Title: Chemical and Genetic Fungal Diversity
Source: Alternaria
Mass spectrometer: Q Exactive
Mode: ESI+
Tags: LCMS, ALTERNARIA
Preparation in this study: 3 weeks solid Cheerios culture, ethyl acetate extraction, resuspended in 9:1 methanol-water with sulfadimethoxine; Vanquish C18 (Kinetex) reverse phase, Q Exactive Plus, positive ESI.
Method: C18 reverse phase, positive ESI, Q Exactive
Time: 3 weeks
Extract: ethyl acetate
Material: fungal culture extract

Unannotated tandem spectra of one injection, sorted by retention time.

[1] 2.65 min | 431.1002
ProductMz	rel_int
183.0324	22
201.0432	44
209.0480	31
214.1069	28
235.0267	76
253.0379	999
254.0412	63
271.0484	740
272.0519	49
276.0537	73
294.0641	25
431.1001	287

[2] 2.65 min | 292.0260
ProductMz	rel_int
70.9578	44
130.0650	420
131.0686	56
134.0446	68
142.9788	53
168.9944	86
191.0698	53
207.0646	49
219.0648	119
229.0855	58
247.0600	41
250.9987	43
257.0804	179
269.0103	999
270.0135	69
275.0907	65
287.0207	379
292.0263	152

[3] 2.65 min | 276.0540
ProductMz	rel_int
174.0038	171
186.0580	163
201.0429	70
201.9987	111
203.0696	50
209.0480	67
211.0275	63
230.0842	146
231.0648	124
233.0801	41
235.0265	84
253.0378	999
254.0411	65
257.0807	68
259.0594	144
271.0484	656
272.0519	41
276.0539	90

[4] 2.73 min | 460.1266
ProductMz	rel_int
138.0223	38
156.0325	72
236.0589	189
238.0746	279
253.0380	120
254.0694	678
255.0732	51
256.0861	51
264.0533	134
271.0485	74
277.0851	39
282.0642	999
283.0674	51
300.0748	392
305.0805	120
314.1202	76
423.3214	42
460.1270	268

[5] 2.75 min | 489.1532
ProductMz	rel_int
138.0223	42
156.0327	67
220.0639	38
236.0588	202
238.0745	265
254.0694	700
255.0727	43
256.0854	42
264.0532	134
277.0851	33
282.0642	999
283.0663	60
300.0747	346
301.0773	28
305.0800	102
471.1425	48
489.1530	183

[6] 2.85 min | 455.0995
ProductMz	rel_int
151.0723	45
195.0990	49
220.0640	226
221.0678	46
229.0150	39
238.0744	72
241.0380	60
247.0272	429
264.0540	45
265.0378	999
266.0416	75
282.0645	67
283.0479	334
288.0531	81
307.0479	42
330.0643	38
349.0581	78
413.2621	36

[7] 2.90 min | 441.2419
ProductMz	rel_int
139.0723	54
151.0724	257
153.0880	681
163.0725	47
165.0880	793
177.0884	53
181.0829	125
183.0986	541
195.0986	999
196.1022	41
215.1245	64
225.1087	36
227.1247	189
239.1245	47
345.1634	246
346.1634	34
377.1884	34
409.2153	55

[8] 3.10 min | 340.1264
ProductMz	rel_int
60.0446	32
86.0963	31
148.0757	31
150.0910	116
154.0471	851
154.0828	41
181.0733	87
208.0399	51
210.0524	34
219.0646	35
227.0786	297
246.0518	69
252.0662	63
255.1698	37
263.0544	79
298.2741	42
305.0650	149
340.1253	999

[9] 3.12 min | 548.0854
ProductMz	rel_int
223.0271	54
232.0034	22
241.0379	61
247.0267	170
250.0141	61
265.0377	673
266.0410	37
279.0170	59
283.0482	173
288.0536	45
297.0269	24
377.0684	45
395.0790	138
419.0774	38
437.0894	999
438.0930	134
455.0999	207
456.1043	24

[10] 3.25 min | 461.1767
ProductMz	rel_int
102.0912	80
139.0724	398
151.0723	45
184.0965	155
229.0854	66
255.0647	87
273.0752	469
291.0855	89
336.0394	48
345.0160	74
360.0392	65
377.0417	117
378.0497	901
379.0527	121
411.1398	81
420.0968	999
421.1014	261
429.1502	56

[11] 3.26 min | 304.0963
ProductMz	rel_int
113.0594	208
222.0419	35
240.0534	139
258.0643	999
259.0676	63
260.0888	120
276.0747	253
281.0802	92
287.0546	25

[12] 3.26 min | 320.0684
ProductMz	rel_int
151.0386	33
158.9735	64
159.0914	38
160.0950	52
176.9841	30
179.1064	24
206.0418	27
238.0146	65
256.0261	707
257.0288	38
259.0588	66
274.0367	758
275.0392	48
279.0419	999
280.0448	86
297.0524	224
302.1570	52
320.0683	95

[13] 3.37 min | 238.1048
ProductMz	rel_int
67.0178	21
191.0699	178
192.0733	240
193.0753	999
194.0779	113
198.1120	93
219.0911	98
238.1040	324

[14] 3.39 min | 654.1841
ProductMz	rel_int
334.9955	21
336.0024	24
336.0397	26
345.0161	41
360.0397	45
377.0415	83
378.0499	854
379.0529	79
420.0969	999
421.0999	134

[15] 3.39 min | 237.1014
ProductMz	rel_int
67.0178	21
191.0699	209
192.0732	999
193.0754	179
218.0888	96
237.1013	446

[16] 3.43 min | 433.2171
ProductMz	rel_int
84.0805	21
96.0805	31
98.0963	29
123.1166	30
167.1539	95
195.1489	820
196.1523	61
216.1227	62
217.1260	61
218.1278	57
223.1436	999
224.1469	81
241.1542	36
251.1385	219
252.1420	21
378.0502	25
433.2209	64

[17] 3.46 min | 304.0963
ProductMz	rel_int
69.0335	37
95.0489	29
113.0595	999
151.0386	85
217.0853	48
229.0493	33
235.0597	44
240.0531	35
248.1039	29
257.1280	37
258.0644	307
258.1121	46
260.0892	45
261.0746	77
276.0743	75
281.0803	45
285.1231	51
287.1639	34

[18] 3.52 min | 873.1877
ProductMz	rel_int
273.0421	111
291.0532	472
309.0638	999
310.0671	81
317.0320	92
327.0742	158
332.0797	74
335.0429	421
353.0534	340
358.0591	50
471.1103	118
489.1209	169
507.1313	123
533.1108	236
551.1216	610
552.1248	98
595.1108	679
596.1143	117

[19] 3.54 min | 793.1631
ProductMz	rel_int
122.0267	82
188.0829	55
261.0753	53
315.0645	388
333.0750	255
400.0832	68
410.0694	78
425.0906	199
428.0405	58
438.0620	64
443.1019	165
453.0858	207
456.0735	136
470.2143	76
471.0964	999
472.0992	174
497.0756	105
512.1234	54

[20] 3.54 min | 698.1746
ProductMz	rel_int
170.0596	178
171.0632	61
217.0858	37
243.0642	41
289.0158	37
333.0043	30
360.0400	30
377.0416	35
377.1567	42
378.0499	526
379.0529	54
420.0968	999
421.1000	118
425.0914	40
443.1012	38
453.0867	43
471.0961	170
575.0602	35

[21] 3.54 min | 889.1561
ProductMz	rel_int
217.0855	152
261.0747	159
289.0138	130
290.0230	628
291.0258	175
307.0252	136
476.0897	199
504.0823	157
505.0896	214
523.1018	366
531.0714	426
536.0754	431
537.0804	198
549.0831	999
550.0851	174
554.0839	137
567.0947	145
593.0720	162

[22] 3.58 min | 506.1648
ProductMz	rel_int
139.0739	100
151.0724	320
153.0881	69
168.1016	112
183.0990	73
184.0965	999
185.1001	61
255.0647	121
267.1699	357
268.1732	69
273.0753	640
274.0788	158
295.1646	376
296.1678	97
323.1591	62
411.1402	76
455.1664	85
473.1767	67

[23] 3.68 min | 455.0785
ProductMz	rel_int
257.0892	40
259.0747	41
287.0696	999
288.0743	181
303.0645	32
305.0802	24
307.0592	56
315.0645	829
316.0711	451
317.0763	55
333.0749	139
334.0794	24
342.1411	26
349.1834	21
419.2040	23
437.0676	37
437.2143	31
455.0814	39

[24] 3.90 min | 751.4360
ProductMz	rel_int
247.1663	262
248.1697	22
257.0803	49
387.2131	999
388.2165	135

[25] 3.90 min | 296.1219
ProductMz	rel_int
69.0334	128
193.0493	71
203.1074	194
205.0856	175
213.0917	101
217.0856	476
218.0890	121
229.0856	101
231.1014	170
241.0858	427
242.0891	122
257.0804	174
258.0838	69
259.0906	999
260.0991	231
277.1031	566
278.1095	161
296.1203	129

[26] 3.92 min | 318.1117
ProductMz	rel_int
148.0753	26
229.0741	24
236.0579	37
254.0691	141
259.1297	23
272.0800	999
273.0835	62
277.0848	21
290.0906	280
291.0938	21
295.0959	110

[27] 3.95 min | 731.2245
ProductMz	rel_int
201.0906	83
215.0696	106
229.0853	161
239.0696	161
257.0802	847
258.0836	90
275.0909	77
278.0494	173
439.1330	120
442.0841	49
456.1492	77
457.1436	999
458.1460	178
472.1261	116
651.2166	88
669.2269	149
713.2159	113
731.2263	216

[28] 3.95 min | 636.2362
ProductMz	rel_int
124.0390	39
138.0910	20
180.1014	52
278.0495	141
362.0703	17
400.0725	14
401.0812	19
415.1330	16
439.1329	150
440.1353	27
442.0837	73
456.1493	56
457.1436	671
458.1460	95
471.1233	16
472.1303	27
579.1671	15
636.2374	999

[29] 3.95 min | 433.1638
ProductMz	rel_int
198.1122	35
201.1634	22
211.0636	38
220.0936	22
229.0738	43
236.0576	44
254.0692	130
272.0800	999
273.0829	65
290.0904	302
295.0956	85
336.0031	24
361.1998	22
378.0489	22
392.0652	100
401.1935	44
415.1663	72
433.1666	818

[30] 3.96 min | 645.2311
ProductMz	rel_int
334.9952	24
336.0031	163
345.0156	60
350.0548	27
374.0551	51
392.0654	999
393.0683	116
448.1279	860
449.1309	117

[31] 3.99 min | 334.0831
ProductMz	rel_int
158.9735	76
176.9840	33
252.0301	65
270.0417	616
271.0440	46
288.0522	671
289.0550	47
293.0575	999
294.0603	91
311.0680	208
334.0840	159

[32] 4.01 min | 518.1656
ProductMz	rel_int
142.0496	25
153.0907	61
181.0854	39
198.1121	999
199.1155	55
231.0647	72
257.0439	22
303.0492	185
499.2665	21

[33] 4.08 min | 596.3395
ProductMz	rel_int
145.1009	59
153.0902	44
159.1164	45
187.1478	106
198.1122	999
199.1149	49
205.1585	64
254.0692	44
272.0801	390
279.0536	49
290.0916	97
295.0960	45
309.1816	51
327.1942	69
333.0627	45
345.2052	143
538.1385	52
556.1514	98

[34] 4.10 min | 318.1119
ProductMz	rel_int
229.0741	26
236.0576	32
254.0692	123
272.0800	999
273.0834	63
276.1781	61
277.0849	25
290.0905	280
295.0958	118

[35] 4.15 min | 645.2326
ProductMz	rel_int
334.9944	22
336.0033	171
345.0161	63
350.0550	25
374.0552	51
392.0655	999
393.0680	111
448.1280	913
449.1308	120

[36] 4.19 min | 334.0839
ProductMz	rel_int
119.0853	33
158.9736	85
161.0958	109
176.9843	41
179.1062	41
252.0302	75
270.0418	625
271.0446	48
271.1320	37
272.0916	57
288.0522	673
289.0554	52
293.0576	999
294.0604	86
299.1270	32
311.0682	203
317.1374	104
334.0829	250

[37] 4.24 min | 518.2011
ProductMz	rel_int
198.1121	194
217.0854	51
235.0959	36
243.0646	999
244.0680	77
261.0752	121
277.1062	22
303.0852	58

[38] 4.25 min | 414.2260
ProductMz	rel_int
58.0654	340
81.0697	252
84.0443	351
86.0962	305
95.0854	304
102.0548	380
119.0854	299
145.1010	352
152.0340	616
159.1164	406
170.0445	414
171.1165	357
188.0551	999
189.1272	342
227.1790	709
243.1737	271
245.1895	827
368.2212	252

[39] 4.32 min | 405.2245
ProductMz	rel_int
86.0982	7
107.0876	8
109.1032	8
119.0877	7
120.0829	6
134.0985	7
145.1035	10
159.1191	7
187.1478	13
309.1839	7
327.1950	13
342.0777	7
345.2053	7
361.1463	7
386.2005	9
387.2141	146
388.2176	24
405.2239	999

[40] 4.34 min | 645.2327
ProductMz	rel_int
334.9949	24
336.0031	164
345.0155	57
350.0545	23
374.0554	42
392.0655	999
393.0682	109
448.1280	881
449.1305	118
604.1209	31

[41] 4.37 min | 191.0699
ProductMz	rel_int
174.0546	169
191.0698	999

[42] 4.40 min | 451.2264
ProductMz	rel_int
81.0697	24
191.0701	92
261.0754	56
313.0394	22
314.0477	41
319.1873	116
333.2029	63
375.2130	20
391.2085	25
395.0736	23
401.1931	70
408.1771	52
419.2031	499
420.2058	65
432.2274	20
433.2215	244
434.2271	33
451.2299	999

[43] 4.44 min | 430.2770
ProductMz	rel_int
85.0646	781
95.0853	614
123.0802	607
145.1009	876
159.1165	724
169.1008	621
187.1477	999
188.0550	769
214.1069	636
225.1631	575
251.1790	700
287.1996	650
345.2051	958
374.0315	620
385.0477	769
393.2781	726
411.2886	704
412.2860	818

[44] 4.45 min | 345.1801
ProductMz	rel_int
109.1010	62
120.0805	874
123.0438	58
138.1274	66
145.1009	106
159.1165	69
187.1478	192
201.1633	98
229.1581	48
232.0958	51
254.1534	215
282.1483	63
299.1743	527
300.1555	188
309.1839	49
317.1847	67
327.1952	110
345.1770	999

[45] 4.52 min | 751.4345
ProductMz	rel_int
247.1664	347
248.1698	31
387.2132	999
388.2167	152

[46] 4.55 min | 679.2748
ProductMz	rel_int
161.0957	32
179.1063	116
237.0793	256
255.0899	153
260.0950	32
273.0751	38
283.1322	34
319.1533	63
343.0263	65
359.1151	383
360.1183	38
377.1261	999
378.1295	113
395.1372	49
400.1420	185
499.1628	39
539.2289	39
679.2758	592

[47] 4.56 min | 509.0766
ProductMz	rel_int
191.0699	79
319.0593	30
330.9881	34
331.9975	46
347.9917	118
348.9982	46
383.0085	52
384.9996	27
388.0223	31
396.9977	83
409.2724	38
409.9953	36
414.0020	36
425.0206	30
452.0034	52
453.0130	790
454.0161	101
509.0753	999

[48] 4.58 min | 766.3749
ProductMz	rel_int
352.1508	336
353.1541	43
401.1934	46
437.2145	999
438.2175	164

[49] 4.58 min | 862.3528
ProductMz	rel_int
336.0029	118
345.0155	45
374.0549	37
392.0652	886
393.0680	103
448.1277	999
449.1307	149
622.1929	25
665.2488	27

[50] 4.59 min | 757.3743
ProductMz	rel_int
203.1037	46
343.1505	183
344.1541	21
401.1937	38
437.2146	999
438.2176	152
439.2300	97

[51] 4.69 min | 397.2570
ProductMz	rel_int
81.0697	856
93.0697	605
95.0854	862
107.0853	737
109.1010	850
119.0853	835
121.1009	745
133.1010	949
145.1010	821
147.1165	578
153.0544	999
159.1166	944
187.1478	759
188.0551	650
198.1124	721
343.1891	670
379.2529	621
397.2626	960

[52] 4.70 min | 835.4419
ProductMz	rel_int
401.1925	28
403.2096	21
419.1694	138
439.2303	999
440.2334	166

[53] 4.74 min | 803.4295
ProductMz	rel_int
178.0833	58
306.1413	22
345.1773	159
346.1803	21
387.1877	257
388.1905	37
403.2093	27
439.2300	999
440.2332	303
441.2356	36

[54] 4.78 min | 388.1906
ProductMz	rel_int
81.0698	23
167.1063	110
178.0835	611
179.0870	87
219.1105	22
247.1677	28
279.1262	24
327.1667	118
328.1691	36
345.1776	999
346.1807	327
347.1832	27
388.1901	362

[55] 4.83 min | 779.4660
ProductMz	rel_int
177.0517	23
247.1663	378
248.1695	31
385.1992	56
392.0644	25
401.2286	999
402.2322	155
417.1823	35

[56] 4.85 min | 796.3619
ProductMz	rel_int
262.1008	107
307.0135	87
335.0075	90
336.0030	133
384.1369	77
391.0702	305
392.0673	999
393.0686	146
402.1480	165
419.1729	55
429.1956	114
448.1278	721
449.1306	116
459.2057	489
460.2084	86
569.2422	62
599.2525	888
600.2554	224

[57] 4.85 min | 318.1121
ProductMz	rel_int
58.0654	44
81.0697	30
95.0488	28
95.0854	28
134.0961	31
161.0957	37
163.1116	30
229.0731	33
236.0575	42
254.0692	114
272.0800	999
273.0839	53
277.0862	48
287.0180	87
290.0905	302
295.0958	242
313.1064	28
318.1130	29

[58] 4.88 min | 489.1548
ProductMz	rel_int
278.9815	34
334.9949	33
336.0029	205
345.0156	94
350.0546	36
374.0550	54
391.0569	31
392.0651	999
393.0679	124
419.0891	22
448.1275	771
449.1305	116

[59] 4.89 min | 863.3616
ProductMz	rel_int
336.0029	137
345.0155	47
374.0550	36
392.0653	999
393.0680	110
394.0434	51
425.1268	54
448.1280	975
449.1318	125
453.2462	56
469.1533	105
534.1890	37
561.2112	39
576.2264	94
604.2215	138
622.2313	144
623.2355	36
666.2578	121

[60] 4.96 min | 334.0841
ProductMz	rel_int
60.0445	32
95.0490	33
123.0437	36
158.9736	79
161.0957	36
176.9841	46
179.1063	37
252.0302	70
257.0804	112
270.0417	604
271.0444	39
288.0522	698
289.0549	48
293.0576	999
293.9926	34
294.0602	91
311.0680	246
334.0831	374

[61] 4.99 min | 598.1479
ProductMz	rel_int
167.0808	23
174.0914	24
190.0862	25
218.0807	176
243.0646	172
271.0593	89
273.0751	31
275.0548	66
293.0650	44
298.0700	28
392.0755	21
477.1098	21
505.1051	999
506.1086	158
523.1158	990
524.1190	129
563.1188	39
579.2913	45

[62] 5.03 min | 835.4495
ProductMz	rel_int
192.0263	158
269.1870	53
394.1977	64
401.1922	61
402.2021	145
403.2073	22
419.1692	255
420.2150	999
421.2181	157
438.2238	481
439.2273	156
440.2300	24

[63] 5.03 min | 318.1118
ProductMz	rel_int
134.0962	74
145.1010	28
147.1161	22
149.1320	42
188.0552	22
229.0737	29
236.0574	34
254.0691	114
272.0800	999
273.0835	56
277.0862	54
290.0905	307
295.0958	248
313.1066	30
318.1124	29

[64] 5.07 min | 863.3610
ProductMz	rel_int
336.0031	134
345.0154	44
392.0654	959
393.0683	130
394.0419	48
425.1270	54
438.2239	86
448.1283	999
449.1319	164
469.1536	126
534.1896	38
561.2116	36
576.2266	105
604.2216	146
622.2312	178
623.2354	46
666.2582	162
667.2621	36

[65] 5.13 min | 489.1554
ProductMz	rel_int
278.9818	33
334.9946	32
336.0031	208
345.0157	97
350.0548	39
374.0550	55
391.0567	27
392.0653	999
393.0681	115
448.1277	722
449.1309	101

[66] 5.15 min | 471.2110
ProductMz	rel_int
109.1010	37
272.0913	45
273.0955	61
296.0911	125
297.0944	255
298.0966	55
327.1924	97
353.1713	56
373.2341	287
374.2375	40
417.2237	999
418.2271	159
435.2403	43
452.1905	114
453.1971	99
453.2625	57
454.2166	76
471.2103	259

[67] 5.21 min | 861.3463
ProductMz	rel_int
308.1758	47
336.0032	118
392.0654	845
393.0682	103
401.0538	43
411.0623	44
413.0783	147
447.1905	72
448.1281	753
449.1308	109
531.1935	75
559.1880	64
574.2109	999
575.2141	212
602.2062	141
620.2164	142
664.2424	553
665.2453	130

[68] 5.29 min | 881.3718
ProductMz	rel_int
314.1868	78
326.0551	68
336.0031	146
392.0654	999
393.0681	118
448.1279	804
449.1310	103
535.1873	103
549.2081	98
563.2186	62
577.2343	97
578.2412	106
593.1927	113
607.2086	59
622.2313	886
623.2339	159
640.2418	91
684.2677	182

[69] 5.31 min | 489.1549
ProductMz	rel_int
278.9818	35
334.9948	33
336.0031	204
337.0056	21
345.0157	95
350.0548	40
374.0549	57
391.0569	26
392.0653	999
393.0682	122
419.0887	21
448.1278	710
449.1310	107

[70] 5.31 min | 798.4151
ProductMz	rel_int
163.0362	30
243.1352	59
383.1820	232
384.1854	132
385.1884	24
394.1978	182
395.2011	28
438.2240	999
439.2274	157

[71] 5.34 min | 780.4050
ProductMz	rel_int
192.0264	104
243.1349	33
269.1875	28
383.1820	177
384.1854	33
402.2025	20
420.2136	999
421.2167	148

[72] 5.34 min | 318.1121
ProductMz	rel_int
81.0697	39
95.0489	29
95.0853	57
107.0854	37
109.1011	30
121.1008	31
147.1165	33
229.0742	32
236.0577	33
254.0692	108
272.0801	999
273.0831	67
277.0855	57
290.0905	317
295.0959	298
299.1990	29
313.1068	39
318.1125	63

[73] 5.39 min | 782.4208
ProductMz	rel_int
163.0361	29
192.0263	171
245.1506	97
269.1870	36
279.0885	39
281.0833	23
362.1167	27
385.1974	368
386.2008	51
402.2026	59
419.1362	23
420.2133	999
421.2165	155

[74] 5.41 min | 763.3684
ProductMz	rel_int
261.1145	99
277.0853	32
279.1260	886
280.1296	84
291.1259	40
297.1364	343
302.1419	123
309.0780	35
385.1975	45
401.1622	431
402.1661	62
417.1332	61
419.1728	999
420.1762	137
437.1833	42
442.1888	230
443.1918	44
763.3688	584
